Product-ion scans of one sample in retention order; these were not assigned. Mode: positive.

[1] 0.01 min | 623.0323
[148.971:16]
[186.016:15]
[247.941:18]
[272.976:15]
[332.951:18]
[352.021:21]
[393.967:26]
[415.974:14]
[455.995:29]
[475.993:14]
[477.989:35]
[540.006:100]
[558.024:17]
[623.029:80]

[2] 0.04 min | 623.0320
[215.125:21]
[329.978:21]
[331.957:13]
[393.984:23]
[417.402:20]
[436.135:21]
[455.981:29]
[475.997:30]
[477.987:32]
[520.007:20]
[540.008:100]
[541.005:32]
[558.021:46]
[623.036:77]

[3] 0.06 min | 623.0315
[191.960:16]
[205.997:18]
[227.989:16]
[290.975:17]
[352.940:29]
[393.975:24]
[455.994:23]
[475.998:54]
[477.989:24]
[540.008:65]
[541.009:26]
[558.016:38]
[559.013:21]
[623.029:100]

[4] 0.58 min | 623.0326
[82.972:14]
[125.993:14]
[287.946:29]
[391.986:12]
[393.973:23]
[413.983:20]
[419.109:16]
[455.982:26]
[477.991:49]
[540.003:100]
[541.010:27]
[558.011:60]
[602.028:14]
[623.028:70]

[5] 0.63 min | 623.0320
[270.927:16]
[331.954:24]
[373.975:22]
[391.993:16]
[393.269:15]
[413.981:22]
[475.987:26]
[477.988:38]
[540.005:99]
[540.255:18]
[541.012:24]
[542.002:15]
[558.010:35]
[623.032:100]

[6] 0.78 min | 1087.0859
[120.081:9]
[164.095:5]
[166.087:15]
[188.070:4]
[204.044:7]
[921.907:7]
[922.010:100]
[922.113:7]
[923.006:15]
[923.135:4]
[924.008:8]

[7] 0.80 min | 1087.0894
[166.089:20]
[188.074:6]
[204.041:11]
[210.045:7]
[227.078:7]
[350.126:7]
[911.737:8]
[922.013:100]
[922.237:5]
[923.012:29]

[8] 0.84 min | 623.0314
[246.981:40]
[287.076:45]
[289.943:27]
[333.952:24]
[393.975:48]
[413.981:25]
[419.116:27]
[455.989:37]
[475.987:70]
[477.983:64]
[540.007:98]
[541.011:30]
[558.019:69]
[623.030:100]

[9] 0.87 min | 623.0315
[133.049:28]
[189.040:39]
[191.962:25]
[265.096:41]
[274.930:25]
[312.009:25]
[415.967:38]
[419.117:98]
[437.124:31]
[438.121:33]
[455.985:32]
[477.988:37]
[540.007:82]
[623.031:100]

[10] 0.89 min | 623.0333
[211.057:19]
[247.084:25]
[249.061:29]
[265.088:33]
[287.074:29]
[290.932:25]
[393.971:20]
[415.022:19]
[419.113:33]
[477.987:45]
[540.005:90]
[541.022:20]
[558.022:31]
[623.033:100]

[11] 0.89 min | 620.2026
[133.050:35]
[134.055:40]
[187.061:28]
[189.084:30]
[213.087:33]
[229.076:42]
[231.097:26]
[246.095:27]
[393.969:50]
[455.984:41]
[475.989:40]
[477.988:48]
[540.007:100]
[558.010:66]

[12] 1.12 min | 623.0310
[291.943:24]
[331.957:31]
[393.972:27]
[395.956:19]
[397.997:18]
[413.977:22]
[455.987:18]
[476.000:26]
[477.988:59]
[478.996:19]
[540.006:100]
[541.010:23]
[558.010:34]
[623.031:99]

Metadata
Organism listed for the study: Homo sapiens
MS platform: maXis
Preparation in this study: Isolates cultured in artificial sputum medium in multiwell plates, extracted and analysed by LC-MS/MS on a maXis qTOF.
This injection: material: culture; medium: artificial sputum medium
Project: CF Strains ASM Media
